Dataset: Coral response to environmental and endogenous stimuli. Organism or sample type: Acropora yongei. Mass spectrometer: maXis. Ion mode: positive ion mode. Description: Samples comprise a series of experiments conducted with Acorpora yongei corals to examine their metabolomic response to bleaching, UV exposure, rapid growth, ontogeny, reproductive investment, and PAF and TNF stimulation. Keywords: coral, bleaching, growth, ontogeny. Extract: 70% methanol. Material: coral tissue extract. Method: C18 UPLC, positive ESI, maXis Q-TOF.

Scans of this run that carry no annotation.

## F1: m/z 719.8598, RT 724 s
>50%: 226.951. 10-50%: 243.942, 158.963, 379.921, 294.938, 200.956, 310.920, 540.886, 362.923, 378.907.

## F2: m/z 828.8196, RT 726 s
>50%: 226.951. 10-50%: 420.887, 216.922, 352.904, 158.968, 489.913, 200.951, 354.902, 540.892, 430.914.

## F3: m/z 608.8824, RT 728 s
>50%: 200.954. 10-50%: 226.950, 158.966, 268.942. <10%: 243.953, 135.007, 338.941, 312.934, 197.973, 201.957.

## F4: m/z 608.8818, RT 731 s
>50%: 200.952. 10-50%: 336.925, 226.953, 270.976, 408.287, 222.255, 221.117, 253.880, 363.178, 378.917.

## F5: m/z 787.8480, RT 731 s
>50%: 226.949, 362.930. 10-50%: 447.905, 430.937, 760.817, 158.969, 227.949, 310.943, 641.805, 515.871.

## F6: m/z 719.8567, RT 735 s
>50%: 226.951. 10-50%: 310.938, 378.917, 294.944, 353.400, 379.914, 647.401, 447.924, 463.879, 361.172.

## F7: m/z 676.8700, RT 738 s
>50%: 200.951. 10-50%: 226.950, 336.924, 362.919, 270.977, 158.964, 379.939, 472.901, 175.070, 405.068.

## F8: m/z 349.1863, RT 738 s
>50%: 349.181. 10-50%: 230.061, 232.053, 235.131, 347.175. <10%: 303.191, 269.032.

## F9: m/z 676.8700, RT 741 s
>50%: 200.953, 336.929. 10-50%: 226.953, 158.962, 430.908, 674.489, 162.986, 265.971, 199.950, 515.902.

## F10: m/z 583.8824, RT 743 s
>50%: 226.951. 10-50%: 243.941, 158.968, 242.922, 255.129, 427.243, 107.969, 394.893, 581.359, 233.150.

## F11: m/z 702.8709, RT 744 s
>50%: 226.950. 10-50%: 294.936, 362.926. <10%: 227.954, 228.953, 393.296, 158.964, 430.905, 295.946, 499.944.

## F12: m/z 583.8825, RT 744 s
>50%: 226.951, 243.940. 10-50%: 158.964, 107.966, 216.913, 262.898, 128.952, 362.984, 336.939, 445.188.

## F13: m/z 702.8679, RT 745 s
>50%: 226.950. 10-50%: 362.928, 158.963, 227.954, 430.925. <10%: 294.941, 161.018, 395.900, 378.918, 361.018.

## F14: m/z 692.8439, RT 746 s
>50%: 226.950. 10-50%: 216.922, 200.951, 352.895, 689.470, 336.927, 158.959, 265.966, 420.881. <10%: 135.003.

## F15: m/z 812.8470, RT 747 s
>50%: 150.126. 10-50%: 540.880, 472.901, 226.950, 608.876, 336.931, 362.924, 404.907, 474.944, 151.130.

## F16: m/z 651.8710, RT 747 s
>50%: 226.952. 10-50%: 158.963, 311.921, 200.947, 227.954, 379.175, 193.085, 241.994, 310.910, 312.956.

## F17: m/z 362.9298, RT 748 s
>50%: 158.964. 10-50%: 230.060, 179.144, 249.184, 137.093, 344.237, 240.056, 156.956, 226.953, 233.061.

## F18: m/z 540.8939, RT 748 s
>50%: 200.951. 10-50%: 134.999, 129.989, 205.086, 539.298, 336.921, 132.983, 339.193, 354.893, 321.128.

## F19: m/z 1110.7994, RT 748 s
>50%: 226.947. 10-50%: 430.910, 634.873, 498.904, 362.919, 702.851, 838.846, 634.931, 904.754, 566.892.

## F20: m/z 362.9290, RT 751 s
>50%: 158.965, 230.060, 226.949, 231.064, 309.231. 10-50%: 90.978, 284.204, 249.147, 230.085, 251.098.

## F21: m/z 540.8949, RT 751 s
>50%: 200.952. 10-50%: 135.003, 158.960, 243.935, 232.102, 130.992, 226.949, 195.105, 202.955, 538.402.

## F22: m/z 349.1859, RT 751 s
>50%: 226.045, 237.147, 141.121, 150.127, 235.103, 242.067, 239.159, 197.081. 10-50%: 308.758, 293.141.

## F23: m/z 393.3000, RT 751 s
>50%: 226.950. 10-50%: 323.259, 358.763, 179.139, 281.176, 204.175, 238.135, 233.074, 132.988, 150.131.

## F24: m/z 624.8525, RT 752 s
>50%: 226.949. 10-50%: 352.895, 294.940, 420.883, 216.924, 336.917, 430.928, 540.903, 432.930, 265.182.

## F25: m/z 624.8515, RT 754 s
>50%: 226.951. 10-50%: 216.927, 421.918, 352.899, 336.921, 420.889, 294.943, 200.955, 420.251, 285.933.

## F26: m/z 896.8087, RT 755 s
>50%: 226.950. 10-50%: 362.926, 420.883, 472.898, 158.964, 404.915, 216.923, 488.869, 200.953, 294.944.

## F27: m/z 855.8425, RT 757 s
>50%: 226.948. 10-50%: 447.911, 362.927, 158.963, 498.909, 243.938, 150.131, 311.932, 446.898, 379.954.

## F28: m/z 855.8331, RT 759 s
>50%: 226.949, 379.914, 447.900. 10-50%: 311.927, 430.907, 378.909, 310.924, 448.896, 315.148, 412.847.

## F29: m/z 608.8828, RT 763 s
>50%: 200.952. 10-50%: 226.952, 336.931, 202.958, 606.389, 239.157, 241.004, 429.254, 294.939, 458.324.

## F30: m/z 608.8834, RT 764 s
>50%: 200.951. 10-50%: 336.931, 201.972, 270.979, 226.948, 242.935, 90.950, 241.758, 158.963, 265.960.

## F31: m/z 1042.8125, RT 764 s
>50%: 226.954. 10-50%: 702.876, 566.894, 430.915, 634.881, 498.899, 770.853, 583.880, 770.897, 903.784.

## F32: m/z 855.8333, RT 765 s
>50%: 226.953. 10-50%: 378.926, 294.931, 158.965, 447.900, 270.979, 362.929, 584.901, 838.837, 378.826.

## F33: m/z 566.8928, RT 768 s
>50%: 226.950. 10-50%: 158.964, 227.953. <10%: 294.932, 565.298, 366.915, 272.197, 159.965, 564.867, 179.104.

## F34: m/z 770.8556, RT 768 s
>50%: 226.950. 10-50%: 430.912, 362.924, 294.937, 498.904, 295.940, 158.959, 418.238, 200.963. <10%: 75.083.

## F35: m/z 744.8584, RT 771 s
>50%: 336.927, 200.952, 404.914. 10-50%: 226.954, 265.147, 158.967, 446.898, 174.049, 306.891, 362.921.

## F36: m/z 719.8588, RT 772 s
>50%: 226.950. 10-50%: 310.933, 379.919, 362.934, 243.942, 158.958, 200.953, 652.802, 353.091, 384.031.

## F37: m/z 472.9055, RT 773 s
>50%: 200.952. 10-50%: 122.100, 199.003, 120.968, 158.968, 226.957, 434.225, 471.337, 90.978, 217.086.

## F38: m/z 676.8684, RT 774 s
>50%: 200.954, 336.927. 10-50%: 226.954, 272.069, 380.954, 431.932, 202.948, 268.963, 295.150, 135.005.

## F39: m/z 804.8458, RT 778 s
>50%: 226.950. 10-50%: 294.940, 430.908, 634.912, 498.914, 227.954, 174.944, 637.899, 676.873, 659.772.

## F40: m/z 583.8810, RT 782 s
>50%: 226.951. 10-50%: 243.941, 311.928, 320.100, 242.923, 378.891, 180.052, 295.141, 300.951, 200.949.

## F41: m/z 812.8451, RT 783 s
>50%: 226.951, 540.884, 472.899, 150.126. 10-50%: 336.925, 362.922, 541.882, 404.914, 200.948, 135.123.

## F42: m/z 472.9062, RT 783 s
>50%: 200.950. 10-50%: 471.326, 150.122, 401.135, 201.069, 471.255, 150.091, 208.893, 134.998, 211.165.

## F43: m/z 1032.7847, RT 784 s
>50%: 226.950. 10-50%: 430.912, 624.859, 488.871, 692.823, 158.957, 485.168, 421.902, 362.923, 625.859.

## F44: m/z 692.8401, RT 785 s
>50%: 226.951, 200.953. 10-50%: 216.921, 218.917, 362.935, 352.896, 227.951, 430.905, 638.879, 284.909.

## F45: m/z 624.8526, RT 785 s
>50%: 226.951. 10-50%: 352.898, 216.924, 200.954, 362.926, 420.888, 394.871, 430.913, 354.889, 284.912.

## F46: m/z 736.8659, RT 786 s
>50%: 226.953. 10-50%: 566.892, 362.923, 430.916, 158.966, 702.874, 294.947, 540.896, 200.950, 404.925.

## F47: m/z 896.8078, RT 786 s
>50%: 226.953, 362.924. 10-50%: 352.900, 430.912, 556.867, 624.851, 420.886, 557.889, 362.963, 488.879.

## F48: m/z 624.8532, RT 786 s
>50%: 226.952. 10-50%: 158.966, 216.923, 200.952, 352.901, 218.921, 362.923, 404.914, 336.924, 149.012.

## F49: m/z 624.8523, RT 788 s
>50%: 226.951, 216.922. 10-50%: 158.964, 200.952, 336.931, 218.921, 362.930, 352.907, 540.878, 160.966.

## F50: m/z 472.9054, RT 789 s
>50%: 200.953. 10-50%: 174.950, 158.964, 175.952, 129.989, 226.937, 144.993. <10%: 140.955, 242.943, 471.334.

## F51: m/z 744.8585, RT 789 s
>50%: 336.927, 200.950. 10-50%: 226.952, 404.914, 362.927, 514.882, 475.335, 582.868, 294.936, 336.986.

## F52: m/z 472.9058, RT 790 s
>50%: 200.950. 10-50%: 226.952, 471.319, 132.988, 112.013, 205.973, 447.508, 220.933, 158.969, 454.333.

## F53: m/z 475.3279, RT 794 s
>50%: 475.324. 10-50%: 262.914. <10%: 200.954, 222.940, 324.913, 301.222, 457.466, 459.183, 254.915, 320.911.

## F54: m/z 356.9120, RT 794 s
>50%: 220.932. 10-50%: 222.933, 160.920, 291.901, 304.985, 226.955, 225.016, 295.862, 320.865, 290.848.

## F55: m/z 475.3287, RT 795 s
>50%: 475.330. 10-50%: 316.903, 236.921, 297.879, 359.845, 195.066, 346.831, 279.117, 324.909, 231.006.

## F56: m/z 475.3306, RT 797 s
>50%: 475.324. 10-50%: 300.919, 208.049, 201.952, 200.943, 243.922, 340.907, 140.137, 206.929, 232.927.
